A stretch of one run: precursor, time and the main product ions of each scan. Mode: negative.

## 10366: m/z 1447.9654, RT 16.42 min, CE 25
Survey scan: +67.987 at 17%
#1 78.9582 [12]
#2 152.9955 [39]
#3 253.2179 [73]
#4 254.9448 [4]
#5 279.2338 [67]
#6 281.2496 [100]
#7 301.9511 [5]
#8 389.2126 [13]
#9 415.2269 [13]
#10 417.2422 [13]
#11 827.4276 [4]
#12 829.4424 [23]
#13 855.4569 [25]
#14 1447.9651 [51]

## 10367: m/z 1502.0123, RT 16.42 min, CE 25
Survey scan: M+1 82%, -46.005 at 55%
#1 78.9581 [64]
#2 124.0126 [29]
#3 152.9956 [70]
#4 173.3915 [29]
#5 279.2325 [75]
#6 281.2487 [100]
#7 325.6937 [33]
#8 792.3895 [35]
#9 984.5664 [34]

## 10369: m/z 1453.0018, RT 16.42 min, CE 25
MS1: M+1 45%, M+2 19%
#1 78.9582 [41]
#2 152.9955 [61]
#3 253.2182 [9]
#4 279.2338 [100]
#5 280.2374 [29]
#6 281.2497 [63]
#7 282.2533 [18]
#8 415.2281 [36]
#9 416.2293 [14]
#10 417.2401 [11]
#11 433.2352 [13]
#12 697.4847 [19]
#13 698.4873 [21]
#14 1453.0049 [10]

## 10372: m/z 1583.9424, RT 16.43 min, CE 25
#1 176.4208 [69]
#2 194.7232 [55]
#3 279.2330 [100]
#4 281.3443 [60]
#5 410.0206 [58]
#6 443.6960 [57]
#7 538.1053 [62]
#8 829.4542 [73]

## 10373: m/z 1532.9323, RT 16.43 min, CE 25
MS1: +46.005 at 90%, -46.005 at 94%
#1 146.5349 [83]
#2 164.9397 [80]
#3 217.8515 [100]
#4 356.1616 [99]
#5 362.2660 [84]
#6 483.0151 [87]

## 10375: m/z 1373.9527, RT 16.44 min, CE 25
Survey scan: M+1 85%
#1 78.9582 [41]
#2 152.9955 [66]
#3 227.2020 [24]
#4 253.2180 [100]
#5 255.2336 [45]
#6 281.2496 [61]
#7 363.1958 [9]
#8 389.2111 [32]
#9 391.2278 [17]
#10 407.2216 [13]
#11 417.2422 [12]
#12 645.4525 [17]
#13 671.4683 [16]
#14 1373.9572 [21]

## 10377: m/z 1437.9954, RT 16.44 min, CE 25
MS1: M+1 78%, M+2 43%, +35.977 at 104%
#1 78.9582 [57]
#2 88.8626 [10]
#3 152.9955 [100]
#4 253.2184 [79]
#5 267.2346 [52]
#6 279.2339 [71]
#7 281.2498 [97]
#8 305.2505 [15]
#9 389.2119 [24]
#10 403.2279 [14]
#11 415.2271 [29]
#12 417.2433 [14]

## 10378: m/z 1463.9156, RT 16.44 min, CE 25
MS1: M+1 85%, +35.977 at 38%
#1 78.9582 [38]
#2 152.9953 [76]
#3 207.9523 [16]
#4 253.2182 [59]
#5 267.2350 [20]
#6 279.2343 [94]
#7 281.2485 [100]
#8 301.9004 [25]
#9 305.2501 [23]
#10 389.2119 [20]
#11 415.2287 [25]
#12 695.4872 [17]
#13 1142.7584 [17]
#14 1309.0928 [17]

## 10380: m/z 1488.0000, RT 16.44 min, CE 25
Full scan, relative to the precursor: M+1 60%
#1 78.9804 [41]
#2 147.9783 [45]
#3 152.9959 [54]
#4 189.7814 [43]
#5 301.9489 [100]
#6 428.5050 [48]
#7 605.9185 [52]
#8 1488.0020 [49]

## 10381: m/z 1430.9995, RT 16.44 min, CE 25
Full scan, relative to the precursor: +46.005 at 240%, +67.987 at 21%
#1 78.9582 [77]
#2 152.9956 [100]
#3 215.9977 [30]
#4 253.2177 [36]
#5 254.2222 [49]
#6 279.2340 [43]
#7 280.2388 [50]
#8 281.2470 [75]
#9 282.2520 [78]
#10 283.2563 [28]
#11 584.9514 [23]
#12 766.7673 [24]
#13 1430.9950 [47]

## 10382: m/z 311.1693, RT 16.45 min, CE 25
#1 174.9562 [52]
#2 223.0410 [9]
#3 241.0519 [11]
#4 267.0311 [12]
#5 311.1691 [100]

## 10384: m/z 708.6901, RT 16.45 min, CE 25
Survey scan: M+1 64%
#1 85.0529 [87]
#2 131.7307 [100]
#3 177.7133 [87]
#4 204.9180 [89]
#5 294.8992 [86]

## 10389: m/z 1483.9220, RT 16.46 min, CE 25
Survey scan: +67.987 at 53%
#1 289.0102 [51]
#2 326.9365 [56]
#3 370.9849 [47]
#4 436.9980 [100]
#5 935.6578 [49]

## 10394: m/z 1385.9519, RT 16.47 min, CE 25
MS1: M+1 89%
#1 78.9581 [41]
#2 101.8953 [17]
#3 152.9956 [80]
#4 192.0197 [17]
#5 209.8048 [15]
#6 253.2186 [100]
#7 267.2355 [43]
#8 281.2505 [41]
#9 296.2014 [17]
#10 326.7839 [16]
#11 389.2140 [33]
#12 407.2216 [20]

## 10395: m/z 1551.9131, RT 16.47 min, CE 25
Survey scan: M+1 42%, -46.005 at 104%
#1 85.6035 [82]
#2 93.2466 [93]
#3 94.5417 [76]
#4 130.2143 [83]
#5 140.3417 [83]
#6 215.4541 [90]
#7 299.5289 [90]
#8 368.4762 [100]
#9 940.4880 [98]

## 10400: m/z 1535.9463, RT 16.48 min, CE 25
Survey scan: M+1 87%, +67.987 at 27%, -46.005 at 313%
#1 75.0157 [56]
#2 85.2542 [53]
#3 201.3377 [72]
#4 326.9342 [65]
#5 344.9450 [100]
#6 387.0325 [62]
#7 436.9933 [87]
#8 1148.1525 [68]
#9 1171.4803 [66]

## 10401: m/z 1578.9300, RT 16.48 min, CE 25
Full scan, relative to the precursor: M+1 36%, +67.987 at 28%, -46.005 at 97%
#1 190.3074 [42]
#2 249.3917 [49]
#3 301.9523 [100]
#4 412.9331 [48]
#5 691.4528 [47]
#6 977.1370 [54]

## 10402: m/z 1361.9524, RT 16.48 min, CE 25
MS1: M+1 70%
#1 78.9584 [98]
#2 152.9947 [100]
#3 253.2187 [90]
#4 255.2363 [58]
#5 281.2499 [98]
#6 383.3159 [56]
#7 1097.2275 [67]

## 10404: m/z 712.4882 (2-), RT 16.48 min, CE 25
#1 90.1330 [19]
#2 116.3029 [16]
#3 128.9567 [18]
#4 158.1971 [16]
#5 246.4839 [17]
#6 253.2180 [39]
#7 279.2348 [42]
#8 281.2492 [100]
#9 298.4266 [18]
#10 328.3224 [17]
#11 359.4815 [18]
#12 408.6239 [16]
#13 584.8506 [19]
#14 1043.0891 [19]

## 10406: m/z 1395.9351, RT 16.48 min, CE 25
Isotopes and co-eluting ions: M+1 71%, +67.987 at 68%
#1 246.2755 [25]
#2 253.2177 [100]
#3 255.2343 [51]
#4 281.2493 [63]
#5 296.0618 [28]
#6 492.4179 [24]
#7 829.4333 [29]
#8 1348.0579 [29]
#9 1395.9220 [69]

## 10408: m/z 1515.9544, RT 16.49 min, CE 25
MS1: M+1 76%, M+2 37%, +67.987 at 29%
#1 78.9580 [14]
#2 119.1511 [9]
#3 152.9955 [42]
#4 227.9682 [9]
#5 253.2184 [70]
#6 279.2343 [79]
#7 281.2494 [100]
#8 389.2178 [10]
#9 415.2258 [12]
#10 417.2414 [18]
#11 829.4398 [28]
#12 855.4534 [19]
#13 1002.5145 [13]
#14 1447.9551 [80]

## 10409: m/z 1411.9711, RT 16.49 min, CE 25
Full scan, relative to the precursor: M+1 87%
#1 78.9581 [51]
#2 101.9078 [21]
#3 152.9961 [78]
#4 215.7972 [47]
#5 253.2163 [100]
#6 267.2339 [53]
#7 279.2339 [80]
#8 281.2509 [71]
#9 389.2141 [47]
#10 415.2301 [35]
#11 600.0441 [21]
#12 685.4945 [21]
#13 909.3970 [24]
#14 1411.9634 [40]

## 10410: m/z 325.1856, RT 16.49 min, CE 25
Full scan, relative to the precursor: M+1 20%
#1 96.9078 [2]
#2 104.0858 [3]
#3 209.0408 [2]
#4 215.1381 [5]
#5 269.1311 [4]
#6 325.1850 [100]

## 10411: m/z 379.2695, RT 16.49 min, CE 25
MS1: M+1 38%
#1 158.8369 [13]
#2 160.0582 [12]
#3 161.1988 [11]
#4 174.9563 [100]
#5 302.0660 [13]
#6 311.1706 [27]

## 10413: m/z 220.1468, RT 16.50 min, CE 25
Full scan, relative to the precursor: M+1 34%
#1 158.8861 [11]
#2 159.8941 [10]
#3 160.8934 [7]
#4 220.1472 [100]

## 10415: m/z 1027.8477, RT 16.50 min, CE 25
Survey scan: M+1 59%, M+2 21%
#1 168.0435 [24]
#2 283.2652 [28]
#3 297.2796 [30]
#4 353.8074 [24]
#5 411.0746 [24]
#6 658.9136 [25]
#7 669.5413 [33]
#8 683.5522 [49]
#9 693.0541 [24]
#10 861.9832 [24]
#11 967.8226 [100]

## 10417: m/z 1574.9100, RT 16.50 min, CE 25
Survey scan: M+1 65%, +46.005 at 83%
#1 253.2192 [95]
#2 297.9653 [80]
#3 367.7368 [73]
#4 459.5372 [74]
#5 556.3190 [100]
#6 1295.7767 [90]
#7 1341.2054 [77]
#8 1505.6562 [88]

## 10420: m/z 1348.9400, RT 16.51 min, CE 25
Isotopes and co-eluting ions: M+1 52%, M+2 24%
#1 78.9582 [91]
#2 106.8591 [55]
#3 152.9962 [99]
#4 255.2358 [100]
#5 281.2496 [75]
#6 391.2292 [69]
#7 840.8619 [62]
#8 1122.6567 [63]
#9 1277.5508 [73]

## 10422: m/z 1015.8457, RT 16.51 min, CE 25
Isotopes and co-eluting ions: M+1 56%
#1 77.1089 [20]
#2 168.0429 [28]
#3 283.2665 [80]
#4 405.8789 [22]
#5 494.8527 [22]
#6 671.5518 [71]
#7 955.8109 [100]

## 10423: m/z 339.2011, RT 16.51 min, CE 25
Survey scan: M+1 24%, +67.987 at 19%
#1 160.8161 [4]
#2 301.8977 [5]
#3 339.2009 [100]

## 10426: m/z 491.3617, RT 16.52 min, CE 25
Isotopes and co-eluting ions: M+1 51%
#1 93.0864 [42]
#2 109.4262 [45]
#3 110.8547 [57]
#4 139.6221 [52]
#5 147.5717 [44]
#6 215.0097 [100]

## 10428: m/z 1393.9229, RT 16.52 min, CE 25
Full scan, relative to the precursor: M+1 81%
#1 86.1803 [83]
#2 112.1028 [94]
#3 112.2882 [100]
#4 121.6318 [91]
#5 123.8955 [83]
#6 314.0687 [93]

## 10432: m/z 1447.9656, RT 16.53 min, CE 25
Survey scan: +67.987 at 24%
#1 78.9583 [10]
#2 152.9955 [41]
#3 253.2183 [69]
#4 254.9461 [5]
#5 255.2340 [6]
#6 279.2337 [72]
#7 281.2496 [100]
#8 301.9019 [7]
#9 389.2094 [14]
#10 415.2276 [15]
#11 417.2414 [13]
#12 829.4432 [21]
#13 855.4565 [23]
#14 1447.9657 [52]

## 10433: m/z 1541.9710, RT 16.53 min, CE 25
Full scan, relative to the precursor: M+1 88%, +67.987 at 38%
#1 111.5885 [13]
#2 130.1924 [13]
#3 152.9958 [45]
#4 253.2193 [39]
#5 279.2340 [100]
#6 281.2499 [95]
#7 337.7468 [14]
#8 383.0785 [15]
#9 415.2242 [23]
#10 560.2891 [14]
#11 853.4530 [15]
#12 855.4727 [33]
#13 1207.7111 [16]
#14 1473.9768 [73]

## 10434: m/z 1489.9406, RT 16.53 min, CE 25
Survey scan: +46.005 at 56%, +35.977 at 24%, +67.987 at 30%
#1 78.9581 [21]
#2 152.9952 [67]
#3 216.8103 [25]
#4 253.2177 [72]
#5 267.2347 [15]
#6 279.2328 [68]
#7 281.2493 [100]
#8 599.8675 [16]
#9 651.7168 [14]
#10 829.4417 [22]
#11 1123.2599 [17]
#12 1194.8011 [16]
#13 1421.9471 [33]
#14 1472.9905 [19]

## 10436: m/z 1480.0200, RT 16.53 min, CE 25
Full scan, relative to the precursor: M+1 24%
#1 78.9582 [56]
#2 152.9957 [77]
#3 215.9035 [17]
#4 215.9236 [19]
#5 279.2335 [72]
#6 280.2366 [40]
#7 281.2487 [100]
#8 282.2533 [47]
#9 305.2490 [34]
#10 306.2517 [30]
#11 415.2280 [26]
#12 416.2330 [22]
#13 442.2477 [19]
#14 724.4985 [20]

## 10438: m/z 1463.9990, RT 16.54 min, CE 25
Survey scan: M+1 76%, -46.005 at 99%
#1 78.9583 [34]
#2 152.9952 [77]
#3 253.2193 [29]
#4 267.2344 [36]
#5 279.2345 [34]
#6 281.2499 [100]
#7 295.2650 [13]
#8 301.9019 [39]
#9 303.2383 [16]
#10 417.2420 [15]
#11 602.8813 [13]
#12 685.4808 [14]
#13 968.8920 [11]

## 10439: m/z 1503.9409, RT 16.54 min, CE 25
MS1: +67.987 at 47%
#1 78.9582 [20]
#2 152.9954 [71]
#3 217.8420 [21]
#4 253.2179 [65]
#5 267.2343 [27]
#6 279.2340 [20]
#7 281.2491 [100]
#8 282.2514 [32]
#9 417.2441 [23]
#10 440.2291 [22]
#11 461.2062 [21]
#12 463.7495 [20]
#13 829.4352 [20]
#14 1435.9586 [53]

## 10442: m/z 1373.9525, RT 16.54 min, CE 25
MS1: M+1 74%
#1 78.9582 [44]
#2 152.9955 [64]
#3 227.2029 [25]
#4 253.2179 [100]
#5 255.2338 [36]
#6 281.2497 [59]
#7 301.9519 [9]
#8 389.2112 [31]
#9 391.2271 [14]
#10 407.2223 [16]
#11 417.2422 [16]
#12 645.4528 [17]
#13 671.4717 [14]
#14 1373.9489 [18]

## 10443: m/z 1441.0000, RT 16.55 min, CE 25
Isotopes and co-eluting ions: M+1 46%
#1 78.9582 [70]
#2 152.9956 [100]
#3 253.2185 [30]
#4 267.2334 [55]
#5 279.2337 [98]
#6 280.2379 [28]
#7 281.2495 [92]
#8 282.2525 [31]
#9 295.2661 [17]
#10 403.2295 [16]
#11 415.2278 [33]
#12 417.2449 [17]
#13 698.4836 [18]
#14 1440.9851 [22]

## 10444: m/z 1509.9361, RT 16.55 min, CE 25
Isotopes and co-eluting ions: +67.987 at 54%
#1 75.2619 [49]
#2 125.6688 [45]
#3 281.2524 [48]
#4 344.9442 [50]
#5 436.9951 [100]
#6 439.4829 [54]
#7 517.6870 [50]
#8 600.8802 [46]

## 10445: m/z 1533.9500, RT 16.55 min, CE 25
#1 75.1623 [58]
#2 98.1915 [66]
#3 277.0422 [58]
#4 279.2341 [66]
#5 281.2484 [100]
#6 394.9619 [77]
#7 553.4967 [75]
#8 603.8725 [78]
#9 688.6578 [72]
#10 1026.2947 [75]

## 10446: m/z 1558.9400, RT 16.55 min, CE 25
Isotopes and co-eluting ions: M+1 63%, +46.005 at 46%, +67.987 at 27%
#1 101.8608 [68]
#2 191.3538 [56]
#3 226.3918 [55]
#4 230.0932 [50]
#5 281.2499 [100]
#6 302.2215 [60]
#7 998.3937 [59]
#8 1450.7036 [74]
#9 1465.2290 [57]

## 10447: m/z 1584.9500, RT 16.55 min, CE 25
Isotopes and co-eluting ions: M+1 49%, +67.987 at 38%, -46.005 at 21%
#1 75.6258 [47]
#2 82.2801 [43]
#3 91.6734 [48]
#4 123.9447 [43]
#5 171.3252 [53]
#6 281.2518 [48]
#7 301.9542 [100]
#8 424.9857 [47]
#9 450.5058 [48]
#10 692.2062 [56]
#11 913.9897 [53]

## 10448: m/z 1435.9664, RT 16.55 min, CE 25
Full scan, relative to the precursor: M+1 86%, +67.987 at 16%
#1 78.9581 [11]
#2 152.9954 [40]
#3 253.2179 [74]
#4 253.2470 [5]
#5 254.9458 [8]
#6 267.2340 [58]
#7 281.2495 [100]
#8 295.2655 [6]
#9 389.2096 [18]
#10 403.2265 [14]
#11 417.2421 [14]
#12 829.4409 [24]
#13 843.4630 [22]
#14 1435.9614 [63]

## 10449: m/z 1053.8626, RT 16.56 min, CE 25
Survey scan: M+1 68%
#1 85.9808 [41]
#2 86.9111 [39]
#3 215.1591 [98]
#4 268.8027 [44]
#5 318.3561 [40]
#6 630.8758 [46]
#7 993.8421 [100]

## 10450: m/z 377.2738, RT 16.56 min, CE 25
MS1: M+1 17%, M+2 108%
#1 92.5507 [100]
#2 93.5463 [97]

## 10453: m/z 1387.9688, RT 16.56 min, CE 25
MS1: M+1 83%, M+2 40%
#1 78.9581 [58]
#2 152.9955 [92]
#3 241.2177 [27]
#4 253.2180 [100]
#5 255.2338 [39]
#6 267.2336 [45]
#7 281.2495 [97]
#8 389.2109 [35]
#9 403.2269 [15]
#10 407.2197 [14]
#11 417.2437 [24]
#12 659.4686 [19]
#13 671.4700 [20]
#14 1387.9615 [28]

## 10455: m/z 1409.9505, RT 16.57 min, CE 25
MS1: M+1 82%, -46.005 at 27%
#1 78.9581 [20]
#2 152.9959 [40]
#3 218.2790 [20]
#4 241.2176 [43]
#5 253.2185 [78]
#6 255.2353 [19]
#7 267.2344 [52]
#8 281.2495 [100]
#9 338.2320 [19]
#10 341.2471 [18]
#11 472.8404 [24]
#12 829.4484 [32]
#13 884.6962 [18]
#14 1409.9697 [85]

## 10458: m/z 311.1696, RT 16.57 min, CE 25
#1 146.9608 [10]
#2 174.9559 [100]
#3 217.7755 [2]
#4 223.0401 [9]
#5 235.7935 [2]
#6 241.0502 [7]
#7 242.9433 [3]
#8 267.0309 [8]
#9 311.1696 [88]

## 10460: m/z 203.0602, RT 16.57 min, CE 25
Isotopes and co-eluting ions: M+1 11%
#1 99.9251 [7]
#2 108.8620 [3]
#3 114.9380 [15]
#4 116.9282 [5]
#5 116.9391 [4]
#6 118.9654 [10]
#7 156.9973 [4]
#8 158.9979 [8]
#9 160.8922 [16]
#10 161.0130 [100]
#11 175.0658 [4]
#12 201.0450 [4]
#13 203.0604 [28]

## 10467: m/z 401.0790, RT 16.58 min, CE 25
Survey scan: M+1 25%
#1 112.9849 [32]
#2 134.9101 [14]
#3 182.2079 [16]
#4 219.9063 [18]
#5 242.2236 [16]
#6 313.0998 [39]
#7 331.1093 [100]
#8 357.0909 [73]

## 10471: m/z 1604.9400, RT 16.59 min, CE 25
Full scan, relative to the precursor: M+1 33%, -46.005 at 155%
#1 81.4257 [62]
#2 82.6782 [61]
#3 123.6029 [54]
#4 128.0072 [55]
#5 133.4104 [64]
#6 162.5790 [56]
#7 262.2824 [55]
#8 279.2750 [58]
#9 301.9482 [100]
#10 376.1704 [59]
#11 667.7067 [65]
#12 1179.2554 [71]
#13 1438.5736 [61]
#14 1472.3129 [84]

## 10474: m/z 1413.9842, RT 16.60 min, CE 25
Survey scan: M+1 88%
#1 78.9581 [48]
#2 152.9954 [75]
#3 253.2180 [83]
#4 267.2339 [61]
#5 279.2336 [9]
#6 281.2495 [100]
#7 389.2110 [32]
#8 403.2268 [22]
#9 407.2217 [12]
#10 417.2424 [24]
#11 421.2369 [8]
#12 671.4686 [23]
#13 685.4849 [22]
#14 1413.9834 [17]

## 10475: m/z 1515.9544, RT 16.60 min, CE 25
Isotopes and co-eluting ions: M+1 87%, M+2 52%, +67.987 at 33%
#1 152.9960 [33]
#2 155.1032 [17]
#3 212.3436 [17]
#4 253.2182 [36]
#5 279.2334 [49]
#6 281.2495 [100]
#7 315.2726 [18]
#8 460.1081 [18]
#9 588.8903 [20]
#10 638.5791 [17]
#11 674.0906 [22]
#12 728.4441 [19]
#13 829.4513 [29]
#14 1447.9674 [53]

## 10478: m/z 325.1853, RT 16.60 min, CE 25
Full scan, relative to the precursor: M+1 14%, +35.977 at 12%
#1 136.9608 [3]
#2 143.0215 [2]
#3 189.0075 [7]
#4 215.1240 [3]
#5 215.1445 [5]
#6 325.1853 [100]

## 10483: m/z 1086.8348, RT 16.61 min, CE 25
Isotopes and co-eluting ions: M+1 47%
#1 86.9624 [19]
#2 217.8386 [23]
#3 253.2177 [28]
#4 271.2282 [47]
#5 281.2496 [100]
#6 283.2653 [34]
#7 325.2464 [22]
#8 399.9549 [26]
#9 537.4901 [38]
#10 631.6548 [18]
#11 705.7710 [25]
#12 902.6431 [18]

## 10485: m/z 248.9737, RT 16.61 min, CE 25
#1 112.9849 [48]
#2 179.1531 [1]
#3 180.9731 [1]
#4 248.9739 [100]

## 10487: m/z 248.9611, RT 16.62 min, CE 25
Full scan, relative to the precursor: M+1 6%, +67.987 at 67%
#1 99.9248 [1]
#2 112.9849 [100]
#3 144.0140 [1]
#4 180.9114 [2]
#5 180.9747 [2]
#6 198.9193 [1]
#7 215.0802 [2]

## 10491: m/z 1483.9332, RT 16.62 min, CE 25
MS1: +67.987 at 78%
#1 94.1111 [85]
#2 135.1181 [90]
#3 246.9236 [82]
#4 315.0788 [82]
#5 359.9767 [86]
#6 747.9730 [95]
#7 1247.0035 [100]

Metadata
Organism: Homo sapiens
MS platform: ABI Sciex 6600 TripleTOF
Preparation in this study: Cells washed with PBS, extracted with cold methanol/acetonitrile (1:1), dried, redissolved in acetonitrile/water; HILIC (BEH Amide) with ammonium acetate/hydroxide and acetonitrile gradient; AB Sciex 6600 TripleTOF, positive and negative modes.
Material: Cultured cells
Genotype: circLARP2 knockout
Strain: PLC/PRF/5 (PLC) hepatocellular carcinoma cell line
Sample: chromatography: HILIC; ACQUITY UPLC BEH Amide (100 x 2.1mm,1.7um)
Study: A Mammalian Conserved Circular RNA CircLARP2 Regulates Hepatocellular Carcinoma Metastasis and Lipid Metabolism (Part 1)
